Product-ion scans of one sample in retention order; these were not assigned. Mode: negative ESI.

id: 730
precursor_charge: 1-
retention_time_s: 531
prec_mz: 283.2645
peak_mz: [265.2549,283.2645]
RelativeIntensity: [2,100]

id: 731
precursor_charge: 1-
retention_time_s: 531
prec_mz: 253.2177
peak_mz: [253.2167]
RelativeIntensity: [100]

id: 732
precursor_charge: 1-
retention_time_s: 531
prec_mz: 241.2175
peak_mz: [241.2177]
RelativeIntensity: [100]

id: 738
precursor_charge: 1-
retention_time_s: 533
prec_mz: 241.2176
peak_mz: [195.4726,241.2173]
RelativeIntensity: [8,100]

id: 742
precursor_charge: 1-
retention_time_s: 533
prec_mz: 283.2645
peak_mz: [265.2562,283.2645]
RelativeIntensity: [1,100]

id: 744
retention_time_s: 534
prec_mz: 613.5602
peak_mz: [283.2648,284.2679]
RelativeIntensity: [100,15]

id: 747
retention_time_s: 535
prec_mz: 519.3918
peak_mz: [473.3832]
RelativeIntensity: [100]

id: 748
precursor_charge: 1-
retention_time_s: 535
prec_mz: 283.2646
peak_mz: [265.2569,283.2644]
RelativeIntensity: [1,100]

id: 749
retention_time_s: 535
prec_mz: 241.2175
peak_mz: [241.2180]
RelativeIntensity: [100]

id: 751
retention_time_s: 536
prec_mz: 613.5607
peak_mz: [283.2649,284.2681]
RelativeIntensity: [100,19]

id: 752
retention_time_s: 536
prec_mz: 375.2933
peak_mz: [157.1209]
RelativeIntensity: [100]

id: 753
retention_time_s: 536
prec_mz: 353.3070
peak_mz: [301.0427,335.2905,336.3039,353.3033]
RelativeIntensity: [12,15,12,100]

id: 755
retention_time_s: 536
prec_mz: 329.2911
peak_mz: [283.2649,284.2677,311.2823,313.2575,314.2623,329.2886]
RelativeIntensity: [87,12,6,9,3,100]

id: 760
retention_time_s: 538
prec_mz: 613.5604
peak_mz: [283.2648,284.2680]
RelativeIntensity: [100,13]

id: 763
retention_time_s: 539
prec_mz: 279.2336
peak_mz: [279.2369]
RelativeIntensity: [100]

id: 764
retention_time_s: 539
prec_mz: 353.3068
peak_mz: [284.2740,353.3064]
RelativeIntensity: [30,100]

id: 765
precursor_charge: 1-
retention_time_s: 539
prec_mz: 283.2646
peak_mz: [283.2646]
RelativeIntensity: [100]

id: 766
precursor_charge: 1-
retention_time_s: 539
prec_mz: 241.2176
peak_mz: [241.2174]
RelativeIntensity: [100]

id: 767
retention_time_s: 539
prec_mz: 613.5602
peak_mz: [283.2648,284.2687]
RelativeIntensity: [100,19]

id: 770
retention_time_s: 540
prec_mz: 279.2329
peak_mz: [278.1942,279.2328]
RelativeIntensity: [35,100]

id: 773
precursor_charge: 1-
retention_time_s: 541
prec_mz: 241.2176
peak_mz: [222.8673,241.2175]
RelativeIntensity: [6,100]

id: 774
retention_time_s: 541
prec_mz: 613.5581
peak_mz: [283.2644,284.2676]
RelativeIntensity: [100,13]

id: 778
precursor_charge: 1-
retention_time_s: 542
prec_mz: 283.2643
peak_mz: [265.2545,283.2643]
RelativeIntensity: [1,100]

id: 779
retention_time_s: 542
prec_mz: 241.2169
peak_mz: [206.0365,241.2171]
RelativeIntensity: [6,100]

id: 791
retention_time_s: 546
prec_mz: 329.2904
peak_mz: [228.0007,283.2638,283.2885,284.2677,311.2781,312.2808,313.2571,314.2629,329.2878]
RelativeIntensity: [1,33,1,6,11,3,5,2,100]

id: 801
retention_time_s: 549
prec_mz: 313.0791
peak_mz: [267.2340]
RelativeIntensity: [100]

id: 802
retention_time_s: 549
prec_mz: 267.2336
peak_mz: [267.2283,267.2346]
RelativeIntensity: [100,72]

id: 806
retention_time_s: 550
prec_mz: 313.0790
peak_mz: [267.2317]
RelativeIntensity: [100]

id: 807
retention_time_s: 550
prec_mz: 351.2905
peak_mz: [255.2306,283.2657,305.1935,351.2911]
RelativeIntensity: [26,38,28,100]

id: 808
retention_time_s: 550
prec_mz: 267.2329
peak_mz: [267.2336]
RelativeIntensity: [100]

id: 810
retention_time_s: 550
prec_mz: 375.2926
peak_mz: [281.2530]
RelativeIntensity: [100]

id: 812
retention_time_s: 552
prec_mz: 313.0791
peak_mz: [267.2362]
RelativeIntensity: [100]

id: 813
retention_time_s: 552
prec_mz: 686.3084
peak_mz: [354.3435,641.5720]
RelativeIntensity: [72,100]

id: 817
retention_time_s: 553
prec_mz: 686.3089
peak_mz: [353.3405,354.3431,641.5699]
RelativeIntensity: [100,58,97]

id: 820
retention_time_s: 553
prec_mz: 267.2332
peak_mz: [267.2333]
RelativeIntensity: [100]

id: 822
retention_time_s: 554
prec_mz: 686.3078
peak_mz: [496.2818,642.5657]
RelativeIntensity: [81,100]

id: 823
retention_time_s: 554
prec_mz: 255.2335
peak_mz: [255.2320]
RelativeIntensity: [100]

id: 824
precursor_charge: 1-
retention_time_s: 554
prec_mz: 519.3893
peak_mz: [473.3840]
RelativeIntensity: [100]

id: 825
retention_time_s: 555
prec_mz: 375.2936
peak_mz: [283.2608]
RelativeIntensity: [100]

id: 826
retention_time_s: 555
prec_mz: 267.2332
peak_mz: [267.2311]
RelativeIntensity: [100]

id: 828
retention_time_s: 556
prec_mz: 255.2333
peak_mz: [255.2307]
RelativeIntensity: [100]

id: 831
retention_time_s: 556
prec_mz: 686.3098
peak_mz: [353.3413,641.5755]
RelativeIntensity: [93,100]

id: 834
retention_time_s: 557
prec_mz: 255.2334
peak_mz: [255.2346]
RelativeIntensity: [100]

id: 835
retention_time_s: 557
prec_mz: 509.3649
peak_mz: [112.9880]
RelativeIntensity: [100]

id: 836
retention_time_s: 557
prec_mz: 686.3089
peak_mz: [296.2495,312.2917,313.2994,641.5721]
RelativeIntensity: [59,83,50,100]

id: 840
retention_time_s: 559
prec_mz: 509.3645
peak_mz: [187.0580]
RelativeIntensity: [100]

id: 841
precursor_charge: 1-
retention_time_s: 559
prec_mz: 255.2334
peak_mz: [255.2342]
RelativeIntensity: [100]

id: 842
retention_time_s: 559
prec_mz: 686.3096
peak_mz: [305.0102,312.2930,517.2820]
RelativeIntensity: [64,100,66]

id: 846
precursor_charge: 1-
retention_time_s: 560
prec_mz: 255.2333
peak_mz: [255.2332]
RelativeIntensity: [100]

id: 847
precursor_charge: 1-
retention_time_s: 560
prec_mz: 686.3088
peak_mz: [242.9956,312.2879,641.5798]
RelativeIntensity: [40,38,100]

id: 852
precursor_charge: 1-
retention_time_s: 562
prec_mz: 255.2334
peak_mz: [255.2339]
RelativeIntensity: [100]

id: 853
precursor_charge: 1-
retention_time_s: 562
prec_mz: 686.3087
peak_mz: [312.2866,641.5704]
RelativeIntensity: [46,100]

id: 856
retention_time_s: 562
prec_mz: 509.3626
peak_mz: [126.9055,364.1811]
RelativeIntensity: [98,100]

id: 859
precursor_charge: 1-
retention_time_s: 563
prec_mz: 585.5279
peak_mz: [255.2330,256.2370]
RelativeIntensity: [100,14]

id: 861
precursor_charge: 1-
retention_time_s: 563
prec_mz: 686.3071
peak_mz: [312.2862,312.2946,323.1622,408.2710,642.5718]
RelativeIntensity: [100,73,79,75,77]

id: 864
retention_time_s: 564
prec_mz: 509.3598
peak_mz: [255.2341]
RelativeIntensity: [100]

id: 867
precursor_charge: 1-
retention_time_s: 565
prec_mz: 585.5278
peak_mz: [255.2329,256.2365]
RelativeIntensity: [100,17]

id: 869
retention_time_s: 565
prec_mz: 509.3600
peak_mz: [255.2328]
RelativeIntensity: [100]

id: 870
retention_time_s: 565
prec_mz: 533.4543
peak_mz: [126.9055,255.2314,473.3845,474.3877,475.3875,533.4549]
RelativeIntensity: [30,100,63,25,12,31]

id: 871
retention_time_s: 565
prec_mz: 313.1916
peak_mz: [255.2323]
RelativeIntensity: [100]

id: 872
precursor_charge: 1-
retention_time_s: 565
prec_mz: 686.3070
peak_mz: [312.2892,313.2955,313.3064,476.2760,623.3576,641.5659,642.5746]
RelativeIntensity: [92,46,46,47,100,37,62]

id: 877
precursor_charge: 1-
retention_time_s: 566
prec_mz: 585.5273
peak_mz: [255.2329,256.2366]
RelativeIntensity: [100,15]

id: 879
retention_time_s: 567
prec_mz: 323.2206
peak_mz: [255.2328]
RelativeIntensity: [100]

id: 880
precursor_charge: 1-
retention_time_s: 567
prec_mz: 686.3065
peak_mz: [312.2909,496.2636,641.5708,642.5760]
RelativeIntensity: [100,37,65,55]

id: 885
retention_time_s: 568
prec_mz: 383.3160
peak_mz: [127.0398]
RelativeIntensity: [100]

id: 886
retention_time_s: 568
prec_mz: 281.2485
peak_mz: [281.2379,281.2480]
RelativeIntensity: [45,100]

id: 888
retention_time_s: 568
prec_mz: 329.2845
peak_mz: [283.2654,284.2697,295.2498,311.2799,312.2819,313.2562,314.2576,329.2881]
RelativeIntensity: [5,1,1,8,2,8,2,100]

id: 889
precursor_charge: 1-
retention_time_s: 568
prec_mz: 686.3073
peak_mz: [312.2936,313.2943,357.2840,641.5748,642.5767]
RelativeIntensity: [100,73,45,82,63]

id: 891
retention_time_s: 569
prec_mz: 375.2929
peak_mz: [299.0440,329.2855]
RelativeIntensity: [88,100]

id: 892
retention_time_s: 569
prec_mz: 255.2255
peak_mz: [255.2335]
RelativeIntensity: [100]

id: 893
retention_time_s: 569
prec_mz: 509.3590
peak_mz: [164.0989,255.2322]
RelativeIntensity: [68,100]

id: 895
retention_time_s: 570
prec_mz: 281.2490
peak_mz: [281.2478]
RelativeIntensity: [100]

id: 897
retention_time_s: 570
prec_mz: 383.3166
peak_mz: [127.0418]
RelativeIntensity: [100]

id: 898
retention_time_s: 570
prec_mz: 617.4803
peak_mz: [283.2635,363.1824,364.1813,531.3716,532.3792,601.4521,602.4564,617.4864]
RelativeIntensity: [26,50,41,78,48,100,34,38]

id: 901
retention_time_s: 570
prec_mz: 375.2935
peak_mz: [281.2513]
RelativeIntensity: [100]

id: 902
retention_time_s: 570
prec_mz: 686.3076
peak_mz: [126.9051,312.2916,641.5822,642.5827]
RelativeIntensity: [72,100,69,69]

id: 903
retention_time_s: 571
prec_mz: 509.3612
peak_mz: [102.9577]
RelativeIntensity: [100]

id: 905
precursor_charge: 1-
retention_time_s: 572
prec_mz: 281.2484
peak_mz: [281.2482]
RelativeIntensity: [100]

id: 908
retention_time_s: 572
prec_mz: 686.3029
peak_mz: [312.2903,641.5743,642.5821]
RelativeIntensity: [75,100,37]

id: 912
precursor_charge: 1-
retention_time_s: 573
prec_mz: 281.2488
peak_mz: [281.2497]
RelativeIntensity: [100]

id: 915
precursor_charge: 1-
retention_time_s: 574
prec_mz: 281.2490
peak_mz: [281.2490,281.2692]
RelativeIntensity: [100,5]

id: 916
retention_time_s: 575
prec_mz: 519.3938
peak_mz: [473.3861,474.3877,475.3834]
RelativeIntensity: [100,58,23]

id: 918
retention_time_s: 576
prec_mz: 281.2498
peak_mz: [281.2487]
RelativeIntensity: [100]

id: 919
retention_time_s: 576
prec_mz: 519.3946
peak_mz: [473.3867,474.3870,475.3838]
RelativeIntensity: [100,41,18]

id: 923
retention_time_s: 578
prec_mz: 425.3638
peak_mz: [127.0398,425.3606]
RelativeIntensity: [100,45]

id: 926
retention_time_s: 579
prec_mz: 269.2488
peak_mz: [269.2488]
RelativeIntensity: [100]

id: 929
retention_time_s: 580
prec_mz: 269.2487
peak_mz: [269.2490]
RelativeIntensity: [100]

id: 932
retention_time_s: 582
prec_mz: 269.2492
peak_mz: [269.2484]
RelativeIntensity: [100]

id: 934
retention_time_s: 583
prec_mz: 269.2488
peak_mz: [269.2497]
RelativeIntensity: [100]

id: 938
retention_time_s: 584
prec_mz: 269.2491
peak_mz: [269.2484]
RelativeIntensity: [100]

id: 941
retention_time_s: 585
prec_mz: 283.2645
peak_mz: [283.2644]
RelativeIntensity: [100]

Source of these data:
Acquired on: Bruker timsTOF
Run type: blank
Study: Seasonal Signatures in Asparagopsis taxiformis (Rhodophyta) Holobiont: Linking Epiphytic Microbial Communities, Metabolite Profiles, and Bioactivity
